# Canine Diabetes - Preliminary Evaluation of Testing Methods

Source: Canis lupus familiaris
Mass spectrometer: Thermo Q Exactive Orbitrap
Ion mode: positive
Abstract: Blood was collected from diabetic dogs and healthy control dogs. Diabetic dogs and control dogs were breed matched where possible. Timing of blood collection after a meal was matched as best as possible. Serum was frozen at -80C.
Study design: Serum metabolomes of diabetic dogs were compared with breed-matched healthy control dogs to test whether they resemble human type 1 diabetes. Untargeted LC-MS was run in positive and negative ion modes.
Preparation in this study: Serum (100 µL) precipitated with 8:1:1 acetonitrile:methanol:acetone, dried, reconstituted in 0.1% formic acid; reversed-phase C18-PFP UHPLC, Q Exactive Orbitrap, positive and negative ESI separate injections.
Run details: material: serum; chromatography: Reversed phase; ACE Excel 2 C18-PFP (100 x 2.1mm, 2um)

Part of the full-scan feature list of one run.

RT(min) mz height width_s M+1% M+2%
9.59 79.0178 2.5e5 1 - -
9.59 102.0062 3.1e5 3 - -
9.60 82.0221 6.2e5 2 - -
9.60 82.5371 3.3e5 2 - -
9.62 99.0138 2.8e5 22 - -
9.62 82.0221 5.9e5 1 - -
9.63 345.2262 2.0e5 2 22 -
9.63 82.0221 6.8e5 3 - -
9.63 95.0444 2.4e5 2 - -
9.64 82.5371 3.5e5 3 - -
9.64 83.5168 2.5e5 3 - -
9.64 88.0756 2.6e5 9 - -
9.66 95.0444 2.2e5 1 - -
9.66 404.2032 2.0e5 2 26 -
9.68 79.0178 2.7e5 7 - -
9.68 82.0220 6.1e5 1 - -
9.68 95.0437 2.8e5 5 - -
9.68 90.5067 3.5e5 2 - -
9.69 82.5371 3.3e5 2 - -
9.69 374.2526 2.1e5 2 23 -
9.69 89.5066 1.4e6 2 - -
9.69 295.1508 3.4e5 2 15 -
9.69 102.0062 3.1e5 4 - -
9.69 233.1741 2.9e5 4 16 -
9.69 255.1562 2.8e5 4 - -
9.72 83.5168 2.6e5 3 - -
9.72 82.0220 6.2e5 2 - -
9.72 90.5067 3.4e5 1 - -
9.72 146.0597 1.9e5 2 - -
9.73 147.0619 3.0e5 16 - -
9.73 79.0177 1.8e5 1 - -
9.74 90.5067 3.3e5 2 - -
9.74 82.5371 3.1e5 2 - -
9.74 84.0637 3.0e5 24 - -
9.75 135.0802 3.4e5 3 12 -
9.75 79.0177 2.3e5 2 - -
9.75 82.0221 6.1e5 3 - -
9.76 233.0777 1.1e6 2 12 -
9.76 149.0594 2.2e5 2 - -
9.76 211.0959 1.9e5 2 - -
9.77 89.5066 1.4e6 1 - -
9.77 90.5067 3.5e5 2 - -
9.79 82.0221 6.1e5 2 - -
9.79 82.5371 3.1e5 2 - -
9.80 83.5168 2.4e5 3 - -
9.80 295.1508 1.8e5 2 19 -
9.81 82.5371 3.1e5 1 - -
9.81 88.0756 2.4e5 4 - -
9.82 89.5066 1.4e6 5 - -
9.82 83.5168 2.1e5 3 - -
9.83 82.0221 6.5e5 4 - -
9.84 109.0416 2.6e5 134 - -
9.84 95.0445 2.3e5 2 - -
9.85 162.0672 3.1e5 2 16 -
9.86 89.5066 1.3e6 1 - -
9.86 102.0063 3.0e5 6 - -
9.86 83.5168 2.4e5 1 - -
9.86 130.0650 1.9e5 2 - -
9.86 82.5371 3.4e5 5 - -
9.86 79.0178 2.1e5 3 - -
9.88 327.2155 2.8e5 2 18 -
9.88 363.2155 2.4e5 2 22 -
9.88 83.5168 2.5e5 5 - -
9.89 90.5067 4.2e5 7 - -
9.90 89.5066 1.5e6 2 - -
9.90 82.0221 6.1e5 4 - -
9.91 442.3364 2.1e5 5 25 -
9.91 209.1166 6.3e5 2 14 -
9.91 152.0542 4.2e5 2 16 -
9.91 123.0801 3.4e5 2 - -
9.91 167.1063 2.1e5 2 13 -
9.91 244.1536 2.0e5 2 - -
9.92 140.0679 1.2e6 51 6 -
9.92 153.5539 1.2e6 2 14 -
9.92 306.1003 1.8e5 2 - -
9.92 90.5066 3.5e5 1 - -
9.93 223.1686 3.8e5 4 - -
9.93 327.2156 2.6e5 2 23 -
9.94 82.5371 2.8e5 3 - -
9.94 222.1459 2.8e5 8 - -
9.96 207.1010 1.4e6 2 13 -
9.96 173.0594 3.2e5 2 16 -
9.96 225.1114 1.8e5 2 - -
9.96 82.0221 5.8e5 2 - -
9.96 90.5067 4.1e5 2 - -
9.96 82.5371 3.0e5 6 - -
9.97 83.5168 2.1e5 2 - -
9.98 216.1588 2.6e5 2 14 -
9.99 200.1640 3.9e5 9 - -
9.99 79.0178 2.7e5 7 - -
9.99 402.1326 2.9e5 3 - -
9.99 305.0434 2.7e5 3 - -
9.99 152.0458 2.6e5 3 - -
9.99 160.5303 1.8e5 3 - -
10.00 607.2227 2.6e5 2 31 -
10.00 326.0965 2.5e5 2 - -
10.00 385.6064 1.9e5 2 47 -
10.00 123.0439 1.2e6 2 9 -
10.00 172.0573 1.0e6 3 21 -
10.00 119.0490 6.4e5 2 - -
10.00 273.0750 6.3e5 2 25 -
10.00 304.1147 5.8e5 2 12 -
10.00 159.5302 5.4e5 2 20 -
10.00 201.5701 4.1e5 3 26 -
10.00 346.0700 3.8e5 2 17 -
10.00 223.0493 3.7e5 2 24 -
10.00 175.5355 3.2e5 3 21 -
10.00 601.2063 3.0e5 2 34 -
10.00 441.6696 1.9e5 2 55 -
10.00 277.0265 1.8e5 3 - -
10.00 194.0520 1.2e6 2 17 -
10.00 89.5066 9.7e5 1 - -
10.00 147.0438 5.4e5 2 10 -
10.00 164.0684 3.3e5 2 21 -
10.00 107.0485 2.9e5 2 - -
10.00 377.0782 2.4e5 2 25 35
10.00 413.6381 2.4e5 2 50 -
10.00 152.5604 2.3e5 2 28 -
10.00 182.5438 2.1e5 2 - -
10.00 160.5494 2.1e5 2 - -
10.00 224.1278 2.0e5 2 - -
10.00 181.0438 1.9e5 3 - -
10.00 208.0596 1.8e5 2 - -
10.00 582.2325 1.8e5 1 - -
10.01 230.1747 3.9e5 2 - -
10.01 391.2083 3.3e5 2 22 -
10.01 333.2051 2.9e5 2 29 -
10.01 366.0849 2.6e5 3 22 -
10.01 351.2156 2.2e5 2 26 -
10.01 361.1059 2.1e5 3 - -
10.01 252.1564 2.5e5 2 - -
10.02 377.1850 2.0e5 2 29 -
10.02 83.5169 2.0e5 3 - -
10.03 265.0812 5.3e5 2 13 -
10.03 169.1219 2.3e5 32 - -
10.03 216.1953 2.2e5 2 13 -
10.04 102.0060 3.1e5 3 - -
10.04 95.0438 2.9e5 14 - -
10.04 221.0916 1.8e5 4 - -
10.04 89.5066 1.3e6 4 - -
10.04 83.5168 2.2e5 1 - -
10.04 82.0221 5.9e5 2 - -
10.05 223.1687 3.1e5 5 12 -
10.05 263.1611 2.5e5 3 14 -
10.05 234.1152 2.0e5 2 - -
10.05 349.2575 1.7e5 2 20 -
10.05 83.5168 2.3e5 2 - -
10.06 82.5371 3.3e5 2 - -
10.06 91.5045 2.0e5 3 - -
10.07 90.5067 4.3e5 5 - -
10.07 82.5371 3.3e5 1 - -
10.07 237.1092 2.3e5 3 - -
10.09 89.5066 1.4e6 1 - -
10.09 83.5168 2.0e5 1 - -
10.10 82.0221 6.3e5 3 - -
10.10 95.0438 2.7e5 4 - -
10.10 70.0125 8.2e5 20 - -
10.10 79.0178 2.5e5 7 - -
10.11 102.0059 3.1e5 3 - -
10.12 89.5066 1.4e6 2 - -
10.12 82.0221 5.9e5 1 - -
10.15 82.0221 6.7e5 3 - -
10.15 106.0287 1.9e5 83 - -
10.15 89.5066 1.3e6 4 - -
10.15 90.5067 4.6e5 6 - -
10.15 82.5371 3.0e5 3 - -
10.15 88.0756 2.8e5 22 - -
10.16 213.1456 1.4e6 2 12 -
10.16 191.1636 9.9e5 2 11 -
10.16 311.1455 1.8e5 3 21 -
10.16 92.5223 3.4e5 5 - -
10.16 82.5371 2.7e5 1 - -
10.17 83.5168 2.6e5 6 - -
10.17 79.0178 2.0e5 6 - -
10.18 82.5371 3.0e5 4 - -
10.18 84.0637 2.9e5 4 - -
10.19 91.5044 2.1e5 8 - -
10.20 89.5066 1.3e6 1 - -
10.20 95.0438 2.7e5 3 - -
10.20 82.0220 6.3e5 1 - -
10.21 90.5067 5.0e5 3 - -
10.21 308.2210 2.4e5 2 19 -
10.22 83.5168 2.3e5 2 - -
10.22 102.0063 3.2e5 7 - -
10.22 82.0221 6.3e5 1 - -
10.23 95.0438 2.8e5 1 - -
10.23 349.2573 1.8e5 2 23 -
10.24 91.5044 1.9e5 1 - -
10.24 82.0221 6.3e5 1 - -
10.24 402.1875 2.2e5 2 24 -
10.24 73.5316 1.8e5 3 - -
10.24 95.0438 2.7e5 1 - -
10.25 90.5067 4.9e5 2 - -
10.25 91.5044 1.8e5 1 - -
10.26 83.5168 2.3e5 3 - -
10.27 82.0221 5.9e5 2 - -
10.28 89.5066 1.3e6 1 - -
10.28 79.0178 1.9e5 3 - -
10.29 82.5371 3.1e5 3 - -
10.29 82.0220 6.3e5 1 - -
10.29 103.0365 2.3e5 84 - -
10.29 221.0914 1.8e5 2 15 -
10.29 103.0314 4.7e5 84 - -
10.29 95.0438 2.9e5 3 - -
10.29 91.5044 2.2e5 5 - -
10.30 89.5066 1.3e6 1 - -
10.30 90.5067 5.3e5 3 - -
10.30 83.5168 2.2e5 2 - -
10.31 95.0438 2.9e5 14 - -
10.32 82.0221 5.9e5 3 - -
10.33 175.0518 5.3e5 2 22 -
10.33 154.5386 5.0e5 2 17 -
10.33 170.0596 9.3e5 2 12 -
10.33 317.2102 7.5e5 2 22 -
10.33 388.2682 5.4e5 2 26 -
10.33 393.2237 4.6e5 2 23 -
10.34 225.6110 3.2e5 2 26 -
10.34 84.0637 3.2e5 7 - -
10.34 82.5371 2.8e5 1 - -
10.34 83.5168 2.2e5 1 - -
10.34 89.5066 1.2e6 3 - -
10.34 500.3784 2.1e5 5 - -
10.35 82.0220 5.8e5 1 - -
10.35 88.0756 2.6e5 31 - -
10.36 83.5168 2.2e5 1 - -
10.36 91.5044 2.1e5 2 - -
10.36 82.0221 5.6e5 2 - -
10.36 90.5067 5.3e5 3 - -
10.37 102.0607 3.3e5 7 - -
10.37 82.5371 2.9e5 3 - -
10.37 83.5168 2.1e5 2 - -
10.38 70.0125 7.4e5 13 - -
10.38 92.5223 3.5e5 45 - -
10.38 427.2655 2.1e5 2 24 -
10.38 79.0178 2.1e5 5 - -
10.38 387.2728 1.9e5 2 - -
10.38 185.0229 4.0e5 84 - -
10.38 291.2158 2.0e5 4 17 -
10.38 313.1974 1.9e5 5 19 -
10.39 288.2160 2.5e5 2 17 -
10.39 79.0178 1.9e5 4 - -
10.40 89.5066 1.2e6 1 - -
10.40 82.5370 3.0e5 1 - -
10.40 82.0221 6.1e5 2 - -
10.40 102.0064 3.2e5 7 - -
10.40 83.5168 2.0e5 1 - -
10.42 84.0637 3.1e5 4 - -
10.43 91.5044 2.5e5 3 - -
10.43 83.5168 2.2e5 3 - -
10.44 89.5066 1.3e6 2 - -
10.44 123.0802 2.9e5 3 - -
10.45 181.1219 1.7e5 3 - -
10.45 90.5067 5.5e5 4 - -
10.45 91.5044 2.2e5 2 - -
10.45 311.1456 1.8e5 6 19 -
10.46 89.5066 1.2e6 2 - -
10.46 242.6321 4.1e5 2 28 -
10.46 82.5371 3.1e5 4 - -
10.46 387.2728 2.2e5 2 - -
10.46 427.2656 1.0e6 2 23 5
10.46 82.0221 6.0e5 6 - -
10.46 405.2835 5.8e5 2 24 -
10.46 79.0178 2.0e5 4 - -
10.47 82.5371 2.9e5 3 - -
10.47 83.5168 2.2e5 1 - -
10.48 188.0644 4.1e5 2 23 -
10.48 177.0781 1.8e5 2 - -
10.49 167.5514 5.4e5 2 17 -
10.49 237.1113 4.0e5 2 19 -
10.49 83.5168 2.3e5 2 - -
10.49 89.0080 1.7e5 4 - -
10.50 155.1063 3.0e5 6 - -
10.51 91.5044 2.4e5 3 - -
10.51 102.0066 2.9e5 2 - -
10.52 79.0178 1.9e5 4 - -
10.53 90.5067 5.8e5 3 - -
10.54 226.1794 1.3e6 2 13 -
10.54 266.1719 9.4e5 2 14 -
10.54 182.5986 2.9e5 2 39 -
10.55 89.5066 1.1e6 2 - -
10.55 83.5168 2.0e5 1 - -
10.55 130.0649 1.1e6 2 10 -
10.55 172.0753 2.8e5 2 - -
10.55 248.1673 3.0e5 2 13 -
10.56 89.5066 1.2e6 2 - -
10.56 83.5168 2.2e5 1 - -
10.57 91.5044 2.4e5 4 - -
10.58 222.1188 1.7e5 2 - -
10.58 387.2728 4.3e5 2 23 -
10.58 242.6320 3.5e5 2 31 -
10.58 405.2835 4.4e5 2 21 -
10.58 422.3101 2.5e5 2 29 -
10.58 79.0178 2.0e5 4 - -
10.59 83.5168 1.9e5 4 - -
10.59 89.5066 1.1e6 4 - -
10.59 90.5067 6.2e5 5 - -
10.60 323.1455 2.1e5 3 - -
10.61 227.1635 1.1e6 2 14 -
10.62 82.0221 5.7e5 2 - -
10.64 95.0438 2.8e5 10 - -
10.64 82.0220 5.8e5 2 - -
10.64 155.1427 1.8e5 9 - -
10.65 82.5371 3.0e5 2 - -
10.65 89.0081 1.8e5 1 - -
10.65 70.0125 7.4e5 24 - -
10.66 83.5168 2.0e5 2 - -
10.67 199.1799 3.2e5 2 13 -
10.67 259.1261 3.1e5 2 17 -
10.67 214.1795 2.1e5 12 - -
10.67 237.0863 1.1e6 2 12 3
10.68 82.0221 6.2e5 2 - -
10.68 83.5168 2.1e5 2 - -
10.68 144.0805 1.9e5 2 - -
10.68 180.5282 1.9e5 2 - -
10.68 167.0698 2.9e5 2 - -
10.69 89.5066 1.1e6 3 - -
10.69 91.5044 2.9e5 9 - -
10.69 210.1847 4.3e5 2 12 -
10.69 277.1426 4.2e5 2 20 -
10.70 82.5371 2.7e5 3 - -
10.70 236.1615 2.1e5 12 - -
10.70 83.5168 2.1e5 1 - -
10.71 90.5067 6.8e5 3 - -
10.71 82.0220 6.0e5 1 - -
10.71 82.5371 2.4e5 1 - -
10.72 218.1534 2.5e5 3 18 -
10.72 558.4204 2.2e5 4 27 -
10.73 90.5067 6.9e5 2 - -
10.74 89.0081 1.8e5 2 - -
10.74 82.5371 2.5e5 2 - -
10.74 79.0178 1.8e5 6 - -
10.75 335.2206 7.4e5 2 20 -
10.75 216.6059 3.3e5 2 31 -
10.75 246.1243 2.1e5 2 21 -
10.76 353.2313 6.9e5 2 23 -
10.76 102.0611 2.9e5 15 - -
10.76 317.2103 2.3e5 2 23 -
10.77 82.0221 6.2e5 4 - -
10.78 90.5067 7.2e5 2 - -
10.78 102.0062 2.9e5 1 - -
10.79 89.0080 1.8e5 3 - -
10.80 83.5168 2.0e5 3 - -
10.81 89.0081 2.0e5 2 - -
10.81 512.3335 1.8e5 2 30 -
10.81 95.0438 2.8e5 9 - -
10.83 123.0488 1.1e6 159 - -
10.83 90.5067 7.5e5 3 - -
10.83 91.5044 3.2e5 7 - -
10.83 124.5434 2.8e5 154 - -
10.83 102.0065 2.8e5 9 - -
10.84 74.0600 5.9e5 83 - -
10.85 246.2420 1.3e6 2 15 -
10.85 82.0221 5.5e5 7 - -
10.85 82.5371 2.7e5 10 - -
10.86 89.0080 1.9e5 3 - -
10.86 187.1258 1.9e5 3 - -
10.86 83.5168 1.9e5 2 - -
10.86 267.1220 2.1e5 2 - -
10.86 249.1114 2.0e5 2 17 -
10.87 91.5044 3.2e5 4 - -
10.87 127.0563 3.1e5 2 - -
10.87 215.5780 2.8e5 2 23 -
10.87 352.1533 2.3e5 3 21 -
10.87 157.5545 1.8e5 2 - -
10.87 255.0643 1.7e5 2 - -
10.87 158.0809 1.3e6 2 7 -
10.87 148.5492 5.4e5 2 - -
10.87 147.5695 4.3e5 2 - -
10.87 199.1072 3.7e5 2 9 -
10.87 86.0963 3.6e5 2 - -
10.87 296.0910 2.1e5 2 16 -
10.87 311.1268 2.0e5 2 - -
10.87 83.5168 1.8e5 1 - -
10.88 112.0755 5.5e5 2 9 -
10.88 314.2316 3.8e5 2 23 -
10.88 106.0411 1.8e5 2 - -
10.88 467.0939 2.0e5 2 28 -
10.89 89.5066 1.0e6 2 - -
10.89 89.0081 1.8e5 1 - -
10.90 88.0756 2.5e5 18 - -
10.91 89.5066 9.7e5 1 - -
10.91 261.1090 2.9e5 3 18 -
10.91 83.5168 2.0e5 3 - -
10.91 89.0080 1.7e5 2 - -
10.92 251.1270 6.2e5 2 18 -
10.92 183.5645 4.0e5 2 17 -
10.92 348.1107 3.4e5 2 18 -
10.92 209.1168 2.5e5 4 12 -
10.93 291.1194 1.4e6 2 15 -
10.93 79.0178 1.8e5 7 - -
10.94 534.3157 2.7e5 2 24 -
10.94 267.1220 2.4e5 3 - -
10.94 512.3338 1.5e6 2 25 7
10.94 205.6138 7.8e5 2 21 -
10.94 313.2364 6.1e5 2 17 -
10.94 348.2735 2.2e5 2 18 -
10.95 226.1270 1.4e6 2 24 -
10.95 275.6437 4.2e5 3 - -
10.95 91.5044 3.3e5 4 - -
10.96 89.5066 1.0e6 1 - -
